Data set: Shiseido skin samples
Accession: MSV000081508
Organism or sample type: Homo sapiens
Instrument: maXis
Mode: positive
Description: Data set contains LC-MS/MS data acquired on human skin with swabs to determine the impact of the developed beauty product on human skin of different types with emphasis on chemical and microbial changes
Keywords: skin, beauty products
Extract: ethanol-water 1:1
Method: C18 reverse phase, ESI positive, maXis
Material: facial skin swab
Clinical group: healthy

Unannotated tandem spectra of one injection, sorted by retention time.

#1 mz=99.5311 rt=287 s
79.019 (240); 88.024 (759); 91.029 (395); 97.029 (999)

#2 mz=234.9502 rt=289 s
131.003 (139); 193.943 (191); 198.929 (276); 211.947 (150); 217.078 (130); 219.127 (245); 234.953 (999)

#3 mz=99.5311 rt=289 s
79.019 (403); 88.023 (329); 88.528 (203); 90.526 (592); 99.532 (999)

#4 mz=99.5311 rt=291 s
79.019 (999); 88.023 (775); 97.028 (428)

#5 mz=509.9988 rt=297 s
80.945 (127); 87.041 (127); 389.387 (129); 395.658 (167); 435.488 (146); 451.487 (135); 453.478 (173); 453.790 (127); 453.945 (132); 471.431 (142); 474.832 (153); 489.980 (126); 490.150 (136); 498.495 (963); 500.326 (130); 507.295 (223); 507.501 (999); 507.992 (363)

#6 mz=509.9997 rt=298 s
229.921 (118); 353.880 (89); 407.676 (89); 415.789 (88); 442.107 (107); 452.002 (85); 454.782 (80); 483.033 (131); 487.794 (98); 489.494 (109); 490.299 (83); 492.803 (106); 498.494 (709); 499.488 (96); 505.527 (85); 507.501 (999); 507.835 (96); 507.991 (211)

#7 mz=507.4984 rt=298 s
189.084 (107); 238.956 (126); 309.996 (109); 358.955 (103); 410.987 (138); 439.850 (109); 440.519 (114); 451.484 (136); 456.184 (97); 458.831 (119); 470.795 (152); 488.670 (128); 496.910 (120); 498.490 (364); 498.994 (113); 504.778 (112); 505.281 (130); 507.500 (999)

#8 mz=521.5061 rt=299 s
95.011 (55); 177.985 (51); 364.300 (61); 395.487 (75); 397.005 (60); 426.255 (53); 450.786 (57); 451.481 (57); 477.011 (50); 498.506 (137); 507.496 (370); 507.992 (131); 509.491 (53); 510.495 (63); 516.507 (82); 518.999 (70); 519.319 (999); 519.629 (72)

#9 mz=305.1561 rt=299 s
149.022 (17); 225.066 (42); 237.043 (29); 237.134 (31); 280.927 (47); 285.703 (64); 286.070 (36); 286.275 (41); 301.076 (36); 303.193 (29); 305.160 (999)

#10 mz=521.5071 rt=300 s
95.011 (265); 220.939 (151); 230.933 (214); 238.958 (186); 271.895 (180); 292.898 (160); 320.912 (155); 395.481 (180); 451.486 (253); 464.229 (149); 480.483 (170); 498.496 (859); 507.499 (999); 507.998 (544); 516.504 (320); 519.313 (397); 519.500 (141); 519.823 (152)

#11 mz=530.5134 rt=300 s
191.143 (224); 235.901 (318); 271.948 (436); 395.489 (236); 419.223 (242); 438.789 (212); 442.513 (365); 453.159 (265); 464.865 (215); 466.809 (298); 468.215 (221); 498.507 (386); 507.452 (227); 507.491 (999); 513.276 (209); 519.515 (262); 520.806 (218); 527.306 (253)

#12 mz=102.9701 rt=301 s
84.960 (999); 85.961 (147); 97.029 (378); 100.036 (378); 102.970 (490)

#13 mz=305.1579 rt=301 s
99.986 (40); 234.859 (73); 245.896 (42); 258.036 (41); 259.895 (37); 267.134 (47); 269.032 (47); 284.986 (31); 286.281 (35); 292.921 (22); 303.171 (12); 305.157 (999)

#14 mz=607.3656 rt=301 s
103.076 (189); 249.909 (112); 257.147 (121); 265.175 (99); 299.898 (121); 300.145 (118); 330.849 (93); 350.409 (146); 354.334 (146); 361.865 (97); 363.869 (119); 399.816 (93); 481.460 (111); 509.073 (113); 512.801 (170); 570.093 (99); 585.793 (104); 607.372 (999)

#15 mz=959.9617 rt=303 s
152.144 (27); 226.144 (26); 601.633 (27); 678.665 (39); 726.726 (26); 728.694 (30); 753.660 (26); 776.347 (28); 792.675 (30); 807.073 (29); 838.165 (31); 854.622 (34); 897.467 (35); 903.569 (28); 921.575 (27); 948.418 (27); 957.972 (48); 959.964 (999)

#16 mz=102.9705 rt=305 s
81.522 (36); 84.960 (999); 88.023 (519); 102.973 (129)

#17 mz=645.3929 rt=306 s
103.075 (46); 165.107 (27); 177.108 (32); 187.158 (29); 189.109 (28); 215.138 (28); 271.148 (27); 285.177 (34); 304.159 (27); 343.827 (28); 345.201 (29); 358.848 (29); 453.336 (118); 641.698 (28); 642.390 (68); 642.901 (78); 643.414 (57); 645.390 (999)

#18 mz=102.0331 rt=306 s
79.016 (292); 84.960 (999); 88.022 (703); 88.037 (234); 97.030 (855); 100.030 (171)

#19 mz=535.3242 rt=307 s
89.057 (49); 103.074 (158); 117.092 (54); 133.085 (44); 161.116 (59); 231.087 (47); 237.142 (52); 271.923 (95); 285.163 (45); 297.851 (43); 333.853 (49); 419.248 (41); 419.841 (72); 477.366 (42); 478.289 (61); 526.830 (42); 532.629 (41); 535.327 (999)

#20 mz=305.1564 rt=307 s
210.972 (51); 212.064 (30); 248.936 (40); 263.082 (26); 288.937 (42); 291.929 (34); 292.190 (37); 303.145 (43); 305.156 (999)

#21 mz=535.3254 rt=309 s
117.091 (281); 147.100 (238); 180.103 (149); 271.920 (141); 280.920 (136); 295.881 (132); 380.853 (102); 394.806 (113); 405.156 (122); 412.335 (105); 434.836 (104); 463.820 (105); 470.834 (126); 504.820 (110); 525.035 (126); 532.327 (247); 532.817 (152); 535.328 (999)

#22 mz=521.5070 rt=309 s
232.929 (181); 396.726 (131); 399.676 (134); 436.857 (129); 441.284 (124); 454.927 (160); 465.970 (139); 488.825 (213); 498.498 (735); 499.003 (245); 507.500 (999); 507.998 (313); 508.493 (155); 516.505 (374); 517.510 (218); 519.002 (133); 519.268 (157); 519.310 (158)

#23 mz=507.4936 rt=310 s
85.067 (220); 131.116 (199); 217.075 (325); 239.962 (193); 264.899 (248); 289.867 (231); 315.174 (250); 330.393 (183); 332.387 (174); 344.860 (166); 350.877 (210); 355.826 (178); 360.813 (231); 379.224 (189); 424.461 (206); 429.835 (187); 505.248 (208); 507.496 (999)

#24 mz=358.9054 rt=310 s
107.071 (637); 226.904 (426); 246.083 (394); 253.911 (726); 254.833 (394); 262.922 (473); 265.843 (716); 268.259 (652); 271.921 (658); 276.851 (673); 281.927 (836); 293.857 (510); 295.198 (473); 296.872 (484); 313.881 (368); 336.887 (484); 338.892 (999); 354.927 (431)

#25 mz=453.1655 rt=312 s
103.076 (165); 116.068 (46); 133.086 (112); 177.045 (49); 211.960 (62); 226.154 (45); 233.076 (44); 243.119 (46); 247.085 (47); 277.942 (63); 296.828 (46); 299.847 (45); 324.343 (67); 329.179 (45); 345.316 (50); 372.160 (77); 427.832 (52); 453.167 (999)

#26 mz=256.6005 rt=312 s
83.024 (211); 98.975 (238); 109.000 (283); 139.035 (264); 140.049 (358); 146.995 (414); 169.052 (190); 180.929 (297); 202.934 (179); 204.032 (198); 215.067 (190); 218.908 (187); 227.085 (329); 236.087 (649); 236.924 (216); 242.120 (243); 245.095 (903); 254.098 (999)

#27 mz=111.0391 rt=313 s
76.878 (613); 79.018 (999); 81.014 (436); 88.022 (590); 92.966 (114); 92.988 (713); 97.028 (740)

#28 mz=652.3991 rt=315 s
103.077 (64); 131.110 (16); 147.101 (29); 177.113 (23); 183.154 (15); 255.166 (16); 279.177 (21); 355.246 (15); 367.230 (16); 466.316 (15); 485.813 (15); 497.813 (15); 554.255 (19); 649.386 (23); 649.874 (15); 649.919 (76); 650.417 (59); 652.401 (999)

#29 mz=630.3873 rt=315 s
103.077 (19); 117.092 (41); 169.116 (20); 177.116 (17); 179.132 (14); 191.128 (27); 199.096 (14); 209.149 (19); 238.148 (17); 292.188 (13); 332.893 (17); 384.318 (16); 447.259 (15); 584.796 (21); 627.378 (57); 627.913 (117); 628.412 (71); 630.388 (999)

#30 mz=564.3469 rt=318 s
103.075 (84); 117.092 (88); 143.106 (27); 150.095 (31); 175.135 (39); 229.165 (30); 282.177 (27); 377.211 (34); 449.829 (28); 502.127 (28); 505.428 (31); 519.105 (28); 557.818 (30); 561.337 (105); 561.852 (66); 561.915 (34); 562.375 (37); 564.346 (999)

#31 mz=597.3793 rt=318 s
103.079 (739); 117.093 (407); 131.105 (377); 133.086 (535); 147.099 (357); 181.128 (280); 236.858 (245); 270.172 (225); 288.903 (275); 337.862 (230); 343.794 (295); 344.226 (230); 347.197 (237); 381.232 (275); 594.390 (245); 595.019 (382); 595.330 (999); 595.826 (597)

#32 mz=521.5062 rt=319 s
103.077 (171); 117.090 (195); 246.956 (130); 247.935 (170); 321.928 (136); 349.905 (186); 385.822 (128); 405.845 (123); 481.006 (134); 498.490 (343); 498.994 (168); 507.495 (999); 507.999 (220); 508.520 (113); 511.014 (152); 516.500 (342); 518.999 (164); 519.345 (163)

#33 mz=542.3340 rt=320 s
103.074 (78); 117.087 (61); 133.084 (57); 147.102 (59); 161.118 (52); 165.120 (61); 184.119 (52); 408.745 (61); 428.847 (69); 483.927 (52); 498.491 (77); 507.503 (78); 519.527 (52); 539.327 (88); 539.828 (65); 540.336 (59); 540.640 (62); 542.338 (999)

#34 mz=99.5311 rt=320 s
79.017 (377); 87.004 (117); 88.023 (530); 88.102 (22); 88.957 (20); 97.007 (125); 97.028 (999)

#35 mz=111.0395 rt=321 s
74.974 (380); 78.000 (693); 88.022 (999); 92.946 (653); 97.028 (142)

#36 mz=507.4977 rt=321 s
85.066 (147); 95.012 (146); 103.073 (232); 115.092 (154); 117.089 (133); 147.097 (181); 237.163 (154); 321.933 (264); 330.387 (190); 341.013 (142); 368.975 (133); 373.844 (154); 489.503 (131); 498.493 (882); 499.008 (154); 505.046 (226); 505.976 (383); 507.498 (999)

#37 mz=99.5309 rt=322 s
79.017 (408); 79.042 (105); 80.017 (103); 82.013 (84); 88.024 (999); 91.027 (29); 96.009 (88); 97.008 (70); 97.029 (388); 97.123 (27)

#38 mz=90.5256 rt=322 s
79.640 (79); 88.024 (999); 88.237 (64); 88.526 (270)

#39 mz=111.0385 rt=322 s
74.980 (309); 79.018 (999); 88.024 (327); 92.039 (166); 97.027 (276); 109.126 (78)

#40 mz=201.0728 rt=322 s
182.981 (122); 201.073 (999)

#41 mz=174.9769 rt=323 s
106.964 (103); 138.960 (99); 156.976 (278); 167.024 (72); 174.980 (999)

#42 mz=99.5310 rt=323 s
79.019 (372); 80.019 (145); 88.023 (999); 88.052 (164); 90.930 (23); 91.027 (26); 97.025 (550); 97.894 (31)

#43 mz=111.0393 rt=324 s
77.999 (292); 81.102 (93); 97.029 (999); 100.033 (299)

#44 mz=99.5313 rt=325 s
79.018 (999); 80.991 (216); 87.007 (227); 88.026 (224); 89.024 (308); 97.027 (561)

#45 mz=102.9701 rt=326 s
84.964 (492); 88.023 (999); 90.026 (193); 97.029 (206); 102.972 (180)

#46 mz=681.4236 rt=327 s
147.100 (55); 176.135 (36); 177.125 (36); 263.185 (32); 281.198 (34); 294.908 (33); 390.186 (35); 418.151 (43); 479.340 (35); 499.301 (37); 507.090 (33); 510.768 (34); 570.250 (40); 678.430 (59); 678.932 (62); 679.346 (35); 679.400 (55); 681.421 (999)

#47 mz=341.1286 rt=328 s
105.069 (166); 154.934 (217); 172.942 (208); 190.955 (580); 208.957 (285); 225.907 (154); 263.161 (118); 272.922 (208); 279.180 (174); 280.268 (150); 291.908 (179); 292.890 (224); 305.107 (179); 317.316 (172); 322.374 (131); 323.122 (206); 335.191 (140); 341.132 (999)

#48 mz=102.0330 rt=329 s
79.019 (497); 84.959 (470); 88.024 (999); 90.018 (119); 97.029 (461); 100.034 (155)

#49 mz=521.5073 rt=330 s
99.045 (114); 250.909 (135); 289.157 (103); 342.919 (100); 349.896 (122); 363.905 (100); 374.447 (97); 451.491 (104); 452.010 (136); 453.951 (141); 480.498 (116); 498.495 (481); 499.487 (111); 504.242 (110); 507.502 (999); 507.998 (328); 516.997 (139); 519.033 (187)

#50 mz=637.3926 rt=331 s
117.094 (83); 131.110 (139); 161.114 (68); 177.116 (105); 198.136 (90); 231.086 (69); 319.197 (65); 373.846 (71); 381.806 (67); 518.508 (73); 539.086 (83); 563.773 (86); 568.156 (67); 572.521 (102); 584.969 (78); 628.724 (78); 634.887 (119); 637.395 (999)

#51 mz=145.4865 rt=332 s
78.992 (180); 97.958 (355); 106.963 (565); 115.967 (504); 124.974 (486); 128.016 (245); 131.006 (478); 133.982 (999); 142.986 (451)

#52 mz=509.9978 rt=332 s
131.107 (193); 151.077 (110); 191.057 (105); 229.924 (113); 335.099 (106); 336.808 (133); 375.843 (104); 386.476 (113); 393.824 (114); 413.931 (108); 429.841 (103); 462.789 (102); 472.813 (107); 498.501 (263); 498.995 (219); 507.495 (999); 507.815 (152); 508.005 (527)

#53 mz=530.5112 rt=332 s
133.086 (387); 171.109 (256); 181.080 (299); 191.120 (237); 235.894 (240); 262.920 (330); 267.176 (240); 271.924 (422); 437.874 (237); 498.494 (565); 507.501 (999); 508.012 (268); 508.494 (259); 519.024 (335); 521.982 (249); 527.329 (432); 527.841 (619); 528.332 (622)

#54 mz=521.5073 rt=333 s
103.075 (999); 133.070 (239); 151.080 (373); 191.128 (316); 229.918 (435); 232.929 (236); 283.897 (261); 297.188 (380); 405.899 (232); 406.746 (232); 434.228 (279); 451.498 (362); 498.488 (754); 499.004 (245); 507.450 (250); 507.501 (513); 507.995 (347); 509.500 (243)

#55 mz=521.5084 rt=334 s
103.079 (352); 117.090 (481); 161.123 (271); 195.121 (278); 200.118 (203); 241.908 (181); 386.476 (247); 395.478 (261); 431.168 (218); 450.486 (190); 498.501 (709); 498.695 (313); 500.480 (322); 507.496 (999); 507.658 (193); 507.997 (628); 516.505 (203); 519.996 (278)

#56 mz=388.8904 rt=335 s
222.887 (396); 225.998 (317); 233.188 (388); 270.974 (347); 292.912 (509); 308.925 (411); 322.887 (350); 327.242 (403); 350.870 (482); 360.910 (354); 368.888 (437); 369.905 (370); 370.835 (490); 370.898 (709); 386.888 (679); 387.160 (385); 387.228 (350); 388.887 (999)

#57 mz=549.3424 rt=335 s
89.059 (90); 131.097 (101); 165.133 (107); 215.187 (92); 235.100 (106); 302.890 (95); 305.124 (96); 317.198 (90); 344.852 (124); 350.209 (133); 399.859 (124); 432.958 (149); 495.463 (112); 512.786 (105); 525.653 (149); 546.862 (100); 547.107 (99); 549.339 (999)

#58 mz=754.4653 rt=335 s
103.075 (284); 117.095 (74); 308.190 (88); 371.225 (77); 471.794 (79); 501.351 (77); 510.342 (77); 521.208 (101); 534.966 (72); 541.792 (129); 629.197 (93); 690.751 (71); 704.678 (85); 711.953 (71); 751.450 (127); 751.981 (154); 752.435 (79); 754.474 (999)

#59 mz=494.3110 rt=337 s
89.061 (999); 117.093 (474); 133.084 (881); 134.087 (598); 147.101 (577); 165.096 (541); 191.128 (494); 233.078 (469); 241.938 (443); 265.834 (634); 298.323 (484); 311.875 (515); 319.175 (458); 350.802 (443); 378.998 (598); 431.487 (629); 465.504 (494); 475.952 (433)

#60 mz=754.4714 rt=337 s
103.077 (70); 147.085 (84); 147.106 (78); 154.119 (102); 253.072 (71); 274.100 (83); 516.556 (82); 544.833 (102); 569.792 (115); 593.794 (72); 623.720 (78); 710.010 (78); 719.039 (75); 731.725 (71); 750.602 (119); 751.985 (95); 752.487 (78); 754.464 (999)

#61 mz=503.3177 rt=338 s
89.058 (43); 103.073 (31); 131.104 (34); 191.040 (28); 193.137 (40); 199.184 (41); 254.875 (35); 255.884 (37); 338.885 (55); 408.850 (42); 410.817 (33); 416.237 (28); 427.012 (43); 467.938 (39); 470.919 (28); 476.783 (28); 501.314 (59); 503.318 (999)

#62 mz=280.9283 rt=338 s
97.101 (290); 118.071 (279); 168.110 (290); 184.938 (373); 193.950 (490); 194.912 (388); 194.946 (426); 199.180 (494); 202.949 (320); 216.908 (550); 224.902 (343); 240.271 (305); 251.075 (916); 261.020 (287); 269.014 (449); 269.916 (999); 270.914 (328); 279.072 (400)

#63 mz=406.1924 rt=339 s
199.180 (38); 232.937 (40); 241.939 (33); 242.928 (32); 284.108 (34); 354.874 (48); 367.872 (32); 368.859 (43); 370.882 (54); 376.880 (32); 386.893 (44); 387.247 (41); 388.185 (248); 388.887 (62); 389.024 (33); 389.179 (93); 404.265 (43); 406.195 (999)

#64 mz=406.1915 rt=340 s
101.064 (144); 156.075 (122); 219.049 (102); 223.929 (185); 289.230 (103); 292.863 (130); 296.847 (134); 311.873 (195); 328.925 (131); 334.886 (112); 350.866 (170); 370.882 (118); 388.190 (183); 388.889 (101); 396.866 (101); 403.859 (111); 404.287 (101); 406.196 (999)

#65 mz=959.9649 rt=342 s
268.945 (36); 592.006 (47); 694.672 (53); 717.011 (49); 746.189 (72); 747.682 (48); 748.259 (58); 764.667 (38); 777.505 (63); 778.163 (66); 834.637 (43); 838.318 (45); 890.628 (54); 896.945 (70); 943.000 (37); 944.540 (43); 958.013 (70); 959.967 (999)

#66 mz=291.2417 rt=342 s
112.028 (47); 112.110 (121); 137.132 (113); 141.099 (92); 149.129 (250); 150.140 (63); 163.145 (78); 167.126 (125); 194.910 (230); 209.165 (88); 224.890 (115); 231.206 (180); 251.166 (81); 262.919 (136); 269.927 (133); 270.911 (81); 283.115 (112); 291.245 (999)

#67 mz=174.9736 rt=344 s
84.957 (217); 134.948 (180); 156.976 (365); 174.975 (999)

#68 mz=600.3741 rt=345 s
89.061 (106); 103.075 (151); 117.093 (163); 133.085 (129); 276.936 (101); 312.284 (89); 326.857 (87); 329.677 (99); 417.040 (93); 427.864 (91); 447.809 (97); 449.458 (86); 488.819 (100); 494.168 (91); 547.426 (85); 597.366 (170); 597.901 (164); 600.376 (999)

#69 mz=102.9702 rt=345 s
84.959 (999); 85.964 (104); 88.023 (335); 97.027 (314); 102.968 (220)

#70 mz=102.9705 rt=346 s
79.016 (594); 84.961 (999); 88.023 (191); 91.027 (283); 100.940 (78); 102.972 (336)

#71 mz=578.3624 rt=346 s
103.078 (151); 117.092 (109); 201.129 (101); 272.884 (160); 308.845 (106); 320.883 (109); 325.860 (138); 373.787 (97); 374.220 (106); 386.875 (98); 426.292 (103); 495.787 (95); 504.781 (124); 515.774 (156); 525.526 (128); 530.806 (109); 546.018 (98); 578.362 (999)

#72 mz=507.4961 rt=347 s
150.088 (123); 232.111 (155); 240.177 (124); 242.137 (130); 301.061 (123); 307.186 (118); 309.909 (141); 329.874 (174); 405.181 (123); 413.683 (124); 451.494 (245); 466.148 (126); 479.131 (131); 497.791 (182); 498.489 (196); 498.993 (153); 499.823 (127); 507.496 (999)

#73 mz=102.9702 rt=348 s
77.013 (169); 82.893 (37); 84.960 (999); 88.023 (383); 90.024 (286); 97.027 (72); 102.969 (348)

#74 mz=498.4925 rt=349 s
161.036 (581); 184.073 (567); 219.169 (857); 220.974 (765); 255.877 (844); 288.881 (751); 337.165 (737); 342.811 (878); 347.232 (659); 379.715 (680); 381.225 (560); 399.373 (595); 423.992 (779); 442.809 (708); 446.852 (666); 451.497 (999); 478.731 (857); 498.493 (687)
